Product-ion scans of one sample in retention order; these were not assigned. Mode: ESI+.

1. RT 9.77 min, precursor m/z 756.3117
strong (>30%): 360.192 263.139 346.020
medium (5-30%): 361.196 270.062 70.065 264.143 347.024 756.304
weak (<5%): 398.240 126.054 271.064

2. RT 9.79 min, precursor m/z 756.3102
strong (>30%): 360.192 263.140
medium (5-30%): 361.196 270.062 346.021 70.065 264.144
weak (<5%): 756.308 195.114 126.054 228.016

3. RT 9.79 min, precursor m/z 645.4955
strong (>30%): 376.260
medium (5-30%): 377.263 645.494
weak (<5%): 270.243 394.271

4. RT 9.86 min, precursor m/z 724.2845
strong (>30%): 229.154 252.014
medium (5-30%): 349.067 321.074 230.157 70.065 183.149 374.161 253.018
weak (<5%): 326.207

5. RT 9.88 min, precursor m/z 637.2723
strong (>30%): 284.077
medium (5-30%): 285.080 409.122 522.208 228.015 637.271 286.073 326.208 183.149
weak (<5%): 229.155 269.053

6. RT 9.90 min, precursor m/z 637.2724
strong (>30%): 284.078
medium (5-30%): 228.015 409.125 285.080 522.210 637.273 286.075 312.073
weak (<5%): 116.070 211.142 326.209

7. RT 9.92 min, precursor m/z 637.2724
strong (>30%): 284.077
medium (5-30%): 228.014 285.080 409.125 522.206 637.272 286.074
weak (<5%): 229.155 326.207 312.072 523.212 70.065 183.151 116.070

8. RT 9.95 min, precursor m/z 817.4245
strong (>30%): 229.154 351.145
medium (5-30%): 379.139 439.292 817.422 589.275 183.149 230.158 352.149 70.064 211.142 284.068
weak (<5%): 380.143

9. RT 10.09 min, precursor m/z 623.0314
strong (>30%): 623.034 540.005 477.988 558.013 393.972
medium (5-30%): 413.975

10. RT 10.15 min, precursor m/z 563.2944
strong (>30%): 563.293
medium (5-30%): 487.277 459.282 398.233
weak (<5%): 370.235

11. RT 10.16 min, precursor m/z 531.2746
strong (>30%): 119.085
medium (5-30%): 133.064 120.088 531.272 263.127
weak (<5%): 118.085 135.080 91.054

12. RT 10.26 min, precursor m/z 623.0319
strong (>30%): 623.032 540.007 393.971 477.990
medium (5-30%): 475.994

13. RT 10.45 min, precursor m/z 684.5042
strong (>30%): 284.258 238.253
medium (5-30%): 285.262 239.257
weak (<5%): 109.100 95.085

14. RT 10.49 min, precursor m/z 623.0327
strong (>30%): 623.032 540.003 477.990 393.970 558.016 475.995
medium (5-30%): 413.979 455.985

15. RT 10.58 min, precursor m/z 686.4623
strong (>30%): 119.085 415.211 226.253 135.080
medium (5-30%): 272.258 416.213 281.138 120.088
weak (<5%): 107.085

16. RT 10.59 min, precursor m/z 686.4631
strong (>30%): 119.085 135.080 415.211
medium (5-30%): 226.253 272.258 120.089 416.214 281.138
weak (<5%): 129.054 227.257 107.086 111.044 273.263

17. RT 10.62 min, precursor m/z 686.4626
strong (>30%): 119.085 415.213
medium (5-30%): 135.080 226.253 272.258 416.216 281.138 120.089
weak (<5%): 107.086 129.054 136.084 227.255 273.261 147.065

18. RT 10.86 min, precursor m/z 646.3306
strong (>30%): 646.329 195.073
medium (5-30%): 570.316 221.052 152.032 372.249
weak (<5%): 161.031

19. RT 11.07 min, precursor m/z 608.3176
strong (>30%): 139.050 70.028
medium (5-30%): 452.264 140.053 208.071 337.238 453.267 226.083
weak (<5%): 348.253 112.039 287.198

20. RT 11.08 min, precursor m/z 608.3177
strong (>30%): 139.050 70.028
medium (5-30%): 452.263 208.071 226.082 140.053 453.266 337.237 434.254

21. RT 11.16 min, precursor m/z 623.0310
strong (>30%): 623.031 540.003 393.971 413.976 475.991
medium (5-30%): 331.956

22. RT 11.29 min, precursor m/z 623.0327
strong (>30%): 623.031 540.006 477.988 393.967 475.994

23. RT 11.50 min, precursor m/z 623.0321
strong (>30%): 623.031 540.007 477.989
medium (5-30%): 475.992 393.972

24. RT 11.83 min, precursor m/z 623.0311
strong (>30%): 540.006 623.034 393.970 477.990 558.015 455.986

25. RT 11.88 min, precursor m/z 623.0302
strong (>30%): 623.032 540.005 393.970
medium (5-30%): 477.987 475.994 455.984

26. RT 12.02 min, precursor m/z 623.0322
strong (>30%): 623.029 540.005 393.972 477.990 475.992 413.977 331.954

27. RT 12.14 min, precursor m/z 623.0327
strong (>30%): 540.005 623.029 477.989 393.969

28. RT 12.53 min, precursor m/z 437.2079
strong (>30%): 437.207 307.137 297.064 298.132 279.054
medium (5-30%): 261.043 195.012 279.106 204.980 222.991 235.064 204.017 186.007 217.053 251.075 253.075 270.101 149.023

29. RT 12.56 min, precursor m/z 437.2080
strong (>30%): 437.207 307.137 298.132 261.043
medium (5-30%): 297.064 279.053 195.012 279.106 204.980 222.991 235.064 186.007 177.002 217.053 204.017 270.100 253.074 251.075

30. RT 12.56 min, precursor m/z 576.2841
strong (>30%): 301.141
medium (5-30%): 437.208 437.710 302.144 251.075
weak (<5%): 307.138 438.211 223.044 279.106 149.023 195.012 242.070 214.039 539.195 279.159

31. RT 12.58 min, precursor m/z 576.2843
strong (>30%): 301.141
medium (5-30%): 437.208 437.710 302.144 251.075
weak (<5%): 307.137 438.211 223.044 279.106 149.023 242.070 195.013

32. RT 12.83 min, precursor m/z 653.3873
strong (>30%): 653.387
medium (5-30%): 375.250
weak (<5%): 595.383 376.255

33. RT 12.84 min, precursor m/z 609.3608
strong (>30%): 609.361
medium (5-30%): 331.225 551.357
weak (<5%): 301.141

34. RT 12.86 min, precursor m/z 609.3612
strong (>30%): 609.360
medium (5-30%): 331.225 551.354
weak (<5%): 523.249 301.141 552.356

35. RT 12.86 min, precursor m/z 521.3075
strong (>30%): 521.309
medium (5-30%): 309.326 463.305
weak (<5%): 214.144

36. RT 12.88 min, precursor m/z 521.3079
strong (>30%): 521.309
medium (5-30%): 309.327 463.305
weak (<5%): 196.133 214.144

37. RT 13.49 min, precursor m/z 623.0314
strong (>30%): 623.032 540.004 477.989 393.968

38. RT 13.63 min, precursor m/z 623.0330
strong (>30%): 623.032 540.006 477.990 393.970 455.988

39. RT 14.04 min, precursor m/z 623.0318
strong (>30%): 623.031 540.005 477.990 393.970

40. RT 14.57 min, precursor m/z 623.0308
strong (>30%): 623.030 540.004 393.970

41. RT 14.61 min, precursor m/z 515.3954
strong (>30%): 350.258 515.396 350.759 231.143
medium (5-30%): 112.028 223.049 131.001 387.242 313.205 295.194 351.260 331.216 240.147
weak (<5%): 95.085 71.085 313.273 149.012 85.101

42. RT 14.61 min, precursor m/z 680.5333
strong (>30%): 353.266 350.257 515.396
medium (5-30%): 350.759 515.898 354.270 231.142 516.400 351.261
weak (<5%): 516.900 387.241 359.264 240.148

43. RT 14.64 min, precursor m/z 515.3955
strong (>30%): 350.257 350.759 231.142 515.395
medium (5-30%): 112.027 223.048 387.241 295.195 313.205 351.259 131.001 331.216 85.101 240.148
weak (<5%): 95.085 388.244 405.253 109.100

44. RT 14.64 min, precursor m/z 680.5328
strong (>30%): 353.266 350.257 515.396 350.759
medium (5-30%): 515.897 354.269 231.142 351.261 516.398
weak (<5%): 387.242 359.263

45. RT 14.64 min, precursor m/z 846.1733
strong (>30%): 350.257 350.759 515.396
medium (5-30%): 515.898 351.260 516.400
weak (<5%): 359.263 680.535 351.760 352.256 516.901

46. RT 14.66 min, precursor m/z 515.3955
strong (>30%): 350.258 350.759 515.396 231.143
medium (5-30%): 112.028 223.049 387.241 295.194 313.204 131.001 351.260 331.216 240.148
weak (<5%): 95.085 313.274 85.101 388.245 405.253

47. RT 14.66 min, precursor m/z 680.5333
strong (>30%): 353.266 350.257 515.396 350.759
medium (5-30%): 515.898 354.269 231.142 351.260 516.399
weak (<5%): 387.241

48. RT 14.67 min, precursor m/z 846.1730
strong (>30%): 350.258 350.759 515.396
medium (5-30%): 515.898 351.261 516.400
weak (<5%): 359.262 516.901 352.255 351.762 680.534

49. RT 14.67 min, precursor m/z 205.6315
strong (>30%): 131.001 149.012
medium (5-30%): 112.991 98.975 95.085 82.980 109.100
weak (<5%): 85.100 81.070 100.991 194.124

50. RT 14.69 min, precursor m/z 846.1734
strong (>30%): 350.258 350.759 515.396
medium (5-30%): 515.897 351.261 516.399
weak (<5%): 359.264 680.535 516.900 351.762 352.254 681.035

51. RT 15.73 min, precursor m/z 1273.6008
strong (>30%): 637.305 1273.604 638.309
medium (5-30%): 581.243 639.312
weak (<5%): 582.247

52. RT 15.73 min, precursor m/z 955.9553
strong (>30%): 637.306 638.309
medium (5-30%): 581.243 582.246 639.312
weak (<5%): 583.252 525.180

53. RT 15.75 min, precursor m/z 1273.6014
strong (>30%): 637.306 638.309 1273.605
medium (5-30%): 581.243 639.314
weak (<5%): 582.247

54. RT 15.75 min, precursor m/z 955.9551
strong (>30%): 637.306 638.309 581.243
medium (5-30%): 582.246 639.312
weak (<5%): 525.180

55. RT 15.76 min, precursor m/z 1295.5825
strong (>30%): 659.288 1295.586 660.292
medium (5-30%): 1293.079 1293.583 977.938 977.438 978.440 1292.576 661.295 637.304 1293.916
weak (<5%): 974.935 978.941 975.439 974.430 659.788 638.310

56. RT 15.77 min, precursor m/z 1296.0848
strong (>30%): 659.287 1296.088 660.291
medium (5-30%): 977.938 977.437 978.439 1293.584 661.292 1293.082 978.942
weak (<5%): 1294.088 1292.577 637.305 659.789 1294.251 974.937

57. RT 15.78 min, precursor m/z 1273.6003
strong (>30%): 637.306 1273.604 638.308
medium (5-30%): 581.243 639.312
weak (<5%): 582.247

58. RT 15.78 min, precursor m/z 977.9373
strong (>30%): 659.287 977.938 660.291
medium (5-30%): 661.294 974.934 975.434
weak (<5%): 637.306 974.430 975.936

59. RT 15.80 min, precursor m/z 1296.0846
strong (>30%): 659.287 660.290 1296.088
medium (5-30%): 977.937 977.436 978.439 661.295 978.941
weak (<5%): 1293.586 1293.078 659.789 1294.087

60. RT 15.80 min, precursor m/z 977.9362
strong (>30%): 659.287 977.937 660.291
medium (5-30%): 661.294
weak (<5%): 974.934 975.439 974.428 637.307 931.493 975.931

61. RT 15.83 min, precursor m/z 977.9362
strong (>30%): 659.286 977.938 660.291
medium (5-30%): 661.293 931.488

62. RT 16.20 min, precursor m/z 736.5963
strong (>30%): 381.297 378.289
medium (5-30%): 557.442 378.791 382.301 557.944 558.445 379.292
weak (<5%): 245.158

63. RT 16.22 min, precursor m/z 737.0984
strong (>30%): 381.297
medium (5-30%): 378.289 557.442 378.791 382.301 557.944
weak (<5%): 558.446 379.292 245.158

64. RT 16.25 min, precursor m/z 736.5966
strong (>30%): 381.297 378.288
medium (5-30%): 378.790 557.441 382.300 557.943 558.445 379.293 245.158

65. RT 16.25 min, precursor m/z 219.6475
strong (>30%): 131.001 149.012
medium (5-30%): 98.975 112.990 82.980 95.085 167.022 81.069 100.989

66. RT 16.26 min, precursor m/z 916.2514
strong (>30%): 378.289 557.442 378.790 557.943
medium (5-30%): 379.292 558.445
weak (<5%): 558.946 737.097 736.594 380.287 379.792

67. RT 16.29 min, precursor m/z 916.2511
strong (>30%): 378.289 557.442 378.791 557.944
medium (5-30%): 558.444 379.292
weak (<5%): 736.595 558.946 380.286 737.098 379.791 737.599

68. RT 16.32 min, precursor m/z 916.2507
strong (>30%): 378.288 557.442 378.790 557.943
medium (5-30%): 558.443 379.292 558.948

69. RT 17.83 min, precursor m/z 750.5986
strong (>30%): 413.266
medium (5-30%): 414.269 301.140
weak (<5%): 415.272 302.145 360.324 189.016

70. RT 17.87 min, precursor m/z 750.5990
strong (>30%): 413.267
medium (5-30%): 414.271 301.140
weak (<5%): 189.016

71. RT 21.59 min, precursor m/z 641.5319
strong (>30%): 641.531
medium (5-30%): 121.013 115.086 137.008

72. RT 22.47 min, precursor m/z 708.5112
strong (>30%): 495.266 708.511 551.328 663.453 496.270
medium (5-30%): 439.203 664.456 552.331 607.391 440.207
weak (<5%): 608.393 115.086 497.273 706.814 383.140 665.458 706.486 553.332

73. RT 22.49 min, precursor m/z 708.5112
strong (>30%): 495.265 708.510 663.453 551.328 496.269
medium (5-30%): 439.202 664.456 552.332 607.391 440.206
weak (<5%): 497.272 608.395 383.139 665.458 553.334

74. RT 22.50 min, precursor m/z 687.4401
strong (>30%): 685.434
medium (5-30%): 687.442

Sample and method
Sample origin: Burkholderia
Acquired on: impact
Preparation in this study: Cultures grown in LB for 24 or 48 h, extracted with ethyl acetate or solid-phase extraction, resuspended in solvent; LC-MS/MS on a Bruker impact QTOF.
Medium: LB
Extract: ethyl acetate
Strain: Burkholderia cenocepacia C5424
Time: 48 h
Project: Burkholderia trimethoprim LB
Tags: Burkholderia, Trimethoprim
